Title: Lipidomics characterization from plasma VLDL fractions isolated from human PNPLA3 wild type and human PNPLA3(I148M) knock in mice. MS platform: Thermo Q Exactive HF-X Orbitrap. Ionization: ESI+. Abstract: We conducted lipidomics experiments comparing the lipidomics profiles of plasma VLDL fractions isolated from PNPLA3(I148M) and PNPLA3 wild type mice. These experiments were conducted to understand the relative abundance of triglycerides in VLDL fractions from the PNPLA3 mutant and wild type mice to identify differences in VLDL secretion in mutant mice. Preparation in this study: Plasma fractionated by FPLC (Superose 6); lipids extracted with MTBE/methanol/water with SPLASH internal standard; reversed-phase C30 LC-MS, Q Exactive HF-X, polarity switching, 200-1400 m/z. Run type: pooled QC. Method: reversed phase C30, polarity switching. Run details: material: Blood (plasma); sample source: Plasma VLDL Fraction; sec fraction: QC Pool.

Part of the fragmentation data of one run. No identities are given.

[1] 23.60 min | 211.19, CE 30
+++, 25-60%: 66.51
++++, >60%: 59.72; 61.07; 62.06; 63.43; 64.16; 64.87; 65.99; 68.69; 71.61; 74.72; 95.70; 108.48; 119.19

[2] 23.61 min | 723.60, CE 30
++, 5-25%: 56.70; 57.62; 57.69; 63.09; 65.02; 71.17; 79.45; 102.61; 127.30; 168.45
+++, 25-60%: 65.48; 65.64; 68.22; 68.34; 100.75; 151.97; 221.92; 301.49; 309.98; 331.60; 342.21; 366.31; 460.61; 492.69; 702.10
++++, >60%: 221.91

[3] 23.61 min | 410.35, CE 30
++, 5-25%: 56.82; 58.22; 60.53; 71.05; 73.05; 81.74; 84.55; 97.18; 103.96; 109.86; 113.04; 122.90; 162.35; 203.35; 332.57; 339.69; 402.37
++++, >60%: 221.80

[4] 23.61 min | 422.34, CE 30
+++, 25-60%: 57.75; 65.46; 65.51; 65.52; 68.18; 98.60; 102.82; 105.64; 110.54; 134.83; 146.56; 147.25; 185.78; 231.99; 350.72; 366.32; 398.41
++++, >60%: 225.33

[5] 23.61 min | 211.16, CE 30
++++, >60%: 59.35; 59.84; 62.86; 64.86; 65.32; 68.03; 68.19; 70.91; 78.30; 78.90; 79.48; 80.60; 84.49; 88.43; 90.91; 94.31; 100.56; 138.18; 143.01; 147.22; 162.00; 169.61; 183.31; 184.80

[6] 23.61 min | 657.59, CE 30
+++, 25-60%: 51.31; 56.58; 58.71; 58.74; 58.75; 68.71; 83.39; 83.86; 102.10; 109.78; 118.50; 128.50; 132.50; 133.00; 238.21; 267.48; 301.50; 471.62; 519.18; 522.84
++++, >60%: 301.48

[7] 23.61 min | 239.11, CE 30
++++, >60%: 51.80; 51.98; 52.67; 54.26; 55.18; 55.89; 59.75; 59.86; 65.67; 68.44; 71.14; 77.91; 84.91; 97.64; 97.74; 157.71; 162.04; 222.30

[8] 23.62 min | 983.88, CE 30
+++, 25-60%: 68.15; 71.10; 83.18; 91.08; 101.91; 102.11; 107.47; 109.93; 214.54; 265.29; 359.64; 361.26; 442.13; 502.65; 678.27
++++, >60%: 301.49

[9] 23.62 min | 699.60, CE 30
+++, 25-60%: 57.10; 62.86; 62.92; 62.92; 62.96; 62.97; 65.55; 68.16; 68.21; 68.22; 71.10; 73.26; 75.53; 78.93; 84.62; 103.75; 110.62; 111.60; 165.27; 218.58; 461.43; 544.56
++++, >60%: 68.16; 74.08; 224.68

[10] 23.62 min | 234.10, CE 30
+++, 25-60%: 63.45; 63.56; 68.76; 76.89; 99.67; 130.43; 161.07; 188.66; 215.25
++++, >60%: 66.12; 224.66

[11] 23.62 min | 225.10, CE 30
++, 5-25%: 56.27; 63.04; 64.97; 65.57; 65.58; 65.69; 68.28; 71.17; 71.19; 77.83; 81.74; 89.18; 100.09; 105.17; 149.35; 175.71
+++, 25-60%: 68.27; 68.32; 168.17
++++, >60%: 222.66

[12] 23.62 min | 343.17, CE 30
++, 5-25%: 59.95
+++, 25-60%: 54.65; 65.66; 68.26; 68.36; 69.02; 71.14; 77.49; 82.83; 88.66; 90.28; 107.75; 157.70; 174.57; 187.10; 221.34; 243.45; 301.49
++++, >60%: 221.33

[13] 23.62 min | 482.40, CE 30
++, 5-25%: 64.82; 65.38; 65.43; 77.25; 89.22; 93.18; 100.05; 151.37
+++, 25-60%: 58.08; 65.42; 65.49; 68.23; 71.00; 76.10; 113.92; 240.35; 275.27; 306.42; 347.03
++++, >60%: 223.26

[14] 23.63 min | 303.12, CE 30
+++, 25-60%: 50.54; 62.89; 62.91; 68.09; 68.12; 74.18; 74.65; 77.05; 80.78; 84.51; 96.74; 108.31; 126.49; 148.60; 192.12; 301.04
++++, >60%: 222.58

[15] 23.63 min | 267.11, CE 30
++++, >60%: 51.13; 51.82; 52.99; 53.52; 55.70; 57.59; 62.98; 64.07; 64.14; 65.47; 68.17; 68.21; 68.27; 68.29; 68.31; 70.97; 74.14; 91.08; 98.31; 108.37; 141.66; 192.20

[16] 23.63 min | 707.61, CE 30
++, 5-25%: 56.42
+++, 25-60%: 55.10; 65.54; 67.74; 68.27; 71.06; 71.15; 74.12; 74.14; 80.78; 102.51; 125.03; 126.60; 170.75; 182.11; 212.58; 218.06; 246.74; 293.21; 301.48; 433.99; 549.56
++++, >60%: 222.07

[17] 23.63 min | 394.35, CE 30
+++, 25-60%: 53.57; 56.83; 59.70; 62.91; 62.92; 62.94; 68.16; 77.28; 97.64; 108.45; 211.07; 221.16; 256.90; 342.42; 357.99
++++, >60%: 225.39

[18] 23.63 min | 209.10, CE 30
++++, >60%: 54.42; 65.49; 68.16; 68.17; 74.10; 77.29; 77.32; 77.38; 84.22; 86.35; 102.10; 107.08; 107.54; 178.99; 209.28

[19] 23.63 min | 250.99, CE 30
+++, 25-60%: 71.69; 74.61; 88.48; 98.30; 101.87; 102.74; 103.20; 103.20; 104.00; 125.59; 135.10; 150.47; 204.82; 234.40
++++, >60%: 224.25

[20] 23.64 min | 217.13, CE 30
++++, >60%: 65.45; 65.47; 68.15; 68.21; 70.99; 71.04; 76.11; 76.14; 80.76; 81.43; 88.59; 100.03; 105.68; 109.74; 130.14; 178.48; 195.42; 197.49

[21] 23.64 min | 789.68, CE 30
++, 5-25%: 65.39; 97.59
+++, 25-60%: 60.34; 62.86; 65.47; 66.65; 68.05; 68.10; 68.15; 68.87; 74.75; 77.61; 91.07; 103.87; 111.63; 172.18; 176.62; 184.99; 250.58; 301.48; 370.88; 390.84; 408.16; 443.15; 655.20; 730.90
++++, >60%: 221.53; 221.54

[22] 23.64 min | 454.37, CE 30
++, 5-25%: 53.57; 63.55; 66.12; 66.14; 68.86; 77.98; 93.01; 103.71; 105.91; 144.76; 175.57; 193.13; 196.07; 221.54; 260.89; 265.81; 405.82
+++, 25-60%: 301.49
++++, >60%: 221.53

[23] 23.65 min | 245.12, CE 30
+++, 25-60%: 100.91
++++, >60%: 53.58; 54.48; 54.52; 57.05; 60.52; 62.22; 62.86; 62.94; 62.97; 65.47; 65.51; 71.03; 72.05; 73.77; 86.96; 92.01; 116.73; 117.42; 171.21; 197.69; 225.61; 238.32

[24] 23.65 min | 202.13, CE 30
+++, 25-60%: 53.89
++++, >60%: 61.40; 61.53; 62.85; 63.65; 65.45; 65.51; 68.17; 70.92; 71.02; 77.30; 95.33; 140.46; 156.87; 187.49

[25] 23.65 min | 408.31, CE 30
+++, 25-60%: 51.06; 60.56; 65.41; 68.16; 70.37; 74.08; 77.36; 80.63; 83.32; 86.25; 104.81; 121.50; 143.19; 147.94; 155.94; 181.49; 184.56; 188.99; 225.86; 258.97; 261.07; 309.01; 399.50; 404.01
++++, >60%: 65.38; 223.12; 223.13; 301.49

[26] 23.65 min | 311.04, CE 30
++, 5-25%: 53.05; 68.86; 70.37
+++, 25-60%: 50.03; 51.93; 53.28; 61.04; 61.08; 63.53; 65.96; 84.81; 89.44; 90.86; 94.20; 102.10; 108.08; 115.62; 123.88; 136.16; 141.04; 141.13; 148.55; 223.13; 260.03; 301.49; 311.22
++++, >60%: 223.11

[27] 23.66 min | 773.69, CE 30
+++, 25-60%: 62.98; 64.21; 65.48; 77.31; 77.39; 112.65; 150.19; 150.42; 188.49; 209.25; 301.48; 344.88; 387.40; 394.84; 398.71; 733.20
++++, >60%: 224.97; 511.95

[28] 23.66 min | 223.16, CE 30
++++, >60%: 60.56; 62.86; 65.40; 65.52; 77.39; 80.81; 95.30; 102.34

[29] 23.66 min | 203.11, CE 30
++++, >60%: 52.22; 52.24; 55.21; 58.49; 63.02; 63.45; 65.52; 65.85; 71.06; 78.85; 86.79; 92.86; 105.30; 113.44; 159.00; 188.44

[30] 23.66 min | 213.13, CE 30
++++, >60%: 50.34; 51.18; 56.81; 62.70; 62.90; 65.19; 65.23; 65.40; 66.81; 77.15; 77.19; 80.75; 83.50; 123.85; 135.12; 149.28; 175.11; 211.14

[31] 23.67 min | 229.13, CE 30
+++, 25-60%: 55.75; 57.73; 58.60; 60.97; 63.48; 68.58; 71.48; 72.40; 73.85; 76.13; 77.83; 78.02; 83.93; 86.92; 89.19; 94.96; 100.94; 125.96; 147.44; 160.48; 205.62; 223.13
++++, >60%: 194.69; 224.79

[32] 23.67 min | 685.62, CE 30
+++, 25-60%: 51.72; 55.81; 56.13; 65.44; 68.11; 71.03; 76.97; 78.85; 114.30; 161.60; 174.55; 186.50; 231.28; 263.72; 286.16; 651.71
++++, >60%: 225.65; 316.66

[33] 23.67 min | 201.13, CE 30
++++, >60%: 54.75; 56.17; 56.60; 56.89; 65.06; 65.53; 65.54; 71.00; 71.10; 71.10; 73.64; 95.87; 97.32; 102.28; 109.85; 119.39; 150.06; 150.43; 161.47; 166.70; 188.78

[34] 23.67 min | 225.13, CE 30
+++, 25-60%: 53.17; 56.53; 59.47; 65.13; 76.93; 93.63; 97.19; 101.75; 106.90; 112.46; 114.11; 114.45; 118.08; 142.90; 196.34; 202.72; 209.05; 219.01; 222.40
++++, >60%: 56.57; 56.59; 58.50; 79.24; 224.90; 224.91

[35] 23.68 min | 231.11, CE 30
+++, 25-60%: 54.68; 57.35; 64.03; 65.20; 76.91; 81.42; 84.17; 84.91; 87.63; 87.89; 104.02; 105.09; 109.16; 119.17; 138.19; 138.34; 158.77; 194.26; 199.55; 224.55
++++, >60%: 222.37; 222.38

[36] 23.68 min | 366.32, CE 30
+++, 25-60%: 55.36; 61.24; 65.12; 65.14; 65.16; 67.68; 70.68; 70.71; 73.76; 75.11; 82.36; 106.02; 106.32; 110.17; 112.40; 120.72; 124.01; 152.14; 216.69; 267.01; 281.25; 289.77; 335.73
++++, >60%: 67.88; 224.90; 224.91

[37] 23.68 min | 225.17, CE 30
++, 5-25%: 51.07; 57.22; 63.91; 65.22; 67.87; 78.35; 80.46; 84.12; 87.83; 88.07; 88.23; 102.10; 115.99; 149.76; 162.97; 201.40
++++, >60%: 222.58

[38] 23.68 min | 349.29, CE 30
+++, 25-60%: 61.08; 62.49; 65.15; 66.54; 67.75; 70.61; 73.64; 77.70; 84.59; 96.31; 149.24; 150.71; 185.71; 189.80; 265.42
++++, >60%: 301.48; 301.50

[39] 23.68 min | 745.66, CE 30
+++, 25-60%: 56.18; 58.51; 58.58; 58.84; 60.50; 60.77; 63.28; 67.33; 70.25; 73.51; 74.55; 87.71; 87.72; 102.10; 102.89; 106.10; 122.71; 129.94; 164.94; 182.51; 223.06; 386.07; 598.78
++++, >60%: 301.48

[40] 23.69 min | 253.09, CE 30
+++, 25-60%: 54.01; 58.31; 65.62; 68.15; 71.14; 77.35; 77.36; 80.97; 84.60; 87.81; 90.50; 108.24; 109.71; 119.35; 123.74; 126.22; 172.75; 193.76
++++, >60%: 224.22

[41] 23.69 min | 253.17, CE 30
++++, >60%: 59.06; 65.61; 65.63; 65.65; 65.67; 66.72; 68.31; 68.36; 71.06; 74.31; 77.57; 81.00; 81.03; 94.24; 97.64; 100.67; 160.53; 174.58; 175.33; 228.52

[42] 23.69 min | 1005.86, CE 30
+++, 25-60%: 70.98; 80.91; 81.44; 84.27; 84.60; 86.45; 99.72; 117.34; 120.70; 157.40; 158.39; 168.42; 542.91; 564.30; 573.61; 650.66; 878.27
++++, >60%: 301.48

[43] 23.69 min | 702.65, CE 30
+++, 25-60%: 51.79; 52.86; 54.80; 56.08; 60.88; 62.90; 65.44; 65.45; 68.14; 68.19; 73.76; 74.13; 84.51; 107.49; 148.36; 188.32; 206.97; 262.80; 362.89; 465.76; 531.68; 582.94; 597.21
++++, >60%: 225.41; 301.49

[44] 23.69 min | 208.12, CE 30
++++, >60%: 50.09; 56.01; 63.48; 63.55; 68.79; 68.79; 68.80; 68.86; 69.42; 71.62; 73.62; 79.35; 81.46; 116.44; 175.88

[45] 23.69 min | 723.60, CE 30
++++, >60%: 60.82; 63.04; 63.04; 65.59; 65.61; 65.62; 68.33; 71.10; 74.18; 104.02; 111.97; 130.22; 141.88; 159.79; 202.86; 223.84; 227.25; 258.43; 301.49; 317.87; 355.23; 358.18; 409.17; 428.42; 460.92; 688.79; 720.62; 720.71

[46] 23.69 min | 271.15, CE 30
++, 5-25%: 55.90; 63.11; 65.58; 68.24; 68.25; 68.27; 74.17; 77.42; 77.53; 77.55; 84.24; 97.34; 102.10; 102.58; 103.90; 109.50; 112.88; 112.88; 143.74; 194.78; 256.90
+++, 25-60%: 167.66
++++, >60%: 222.73

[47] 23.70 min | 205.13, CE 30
++++, >60%: 50.18; 50.23; 53.10; 62.92; 65.36; 68.08; 70.97; 80.81; 111.74; 117.55

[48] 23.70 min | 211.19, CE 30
++++, >60%: 50.01; 54.35; 54.83; 56.63; 56.67; 60.96; 65.95; 66.05; 66.05; 66.06; 66.34; 68.77; 71.57; 76.31; 120.26; 138.22; 145.06; 151.63; 158.62; 187.02; 195.53; 196.36

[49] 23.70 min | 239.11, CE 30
++, 5-25%: 60.62; 63.06; 66.78; 67.16; 68.32; 68.34; 68.35; 68.37; 71.13; 71.17; 71.20; 77.61; 78.73; 93.03; 102.04; 102.61; 169.37; 192.15; 194.74; 224.91; 236.45; 239.11
++++, >60%: 221.91

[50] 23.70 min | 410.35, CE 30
+++, 25-60%: 62.97
++++, >60%: 62.98; 65.49; 68.19; 68.21; 68.23; 71.08; 71.11; 74.10; 77.40; 77.40; 108.78; 125.21; 131.72; 150.11; 174.95; 225.33; 266.41; 268.13; 276.69; 290.05; 297.40; 301.49; 323.34; 349.72; 375.15; 398.56

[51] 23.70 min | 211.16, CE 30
++++, >60%: 55.63; 55.73; 56.91; 57.87; 65.45; 71.04; 71.06; 71.15; 71.15; 71.31; 84.60; 122.88; 152.72; 159.97; 164.97; 208.80
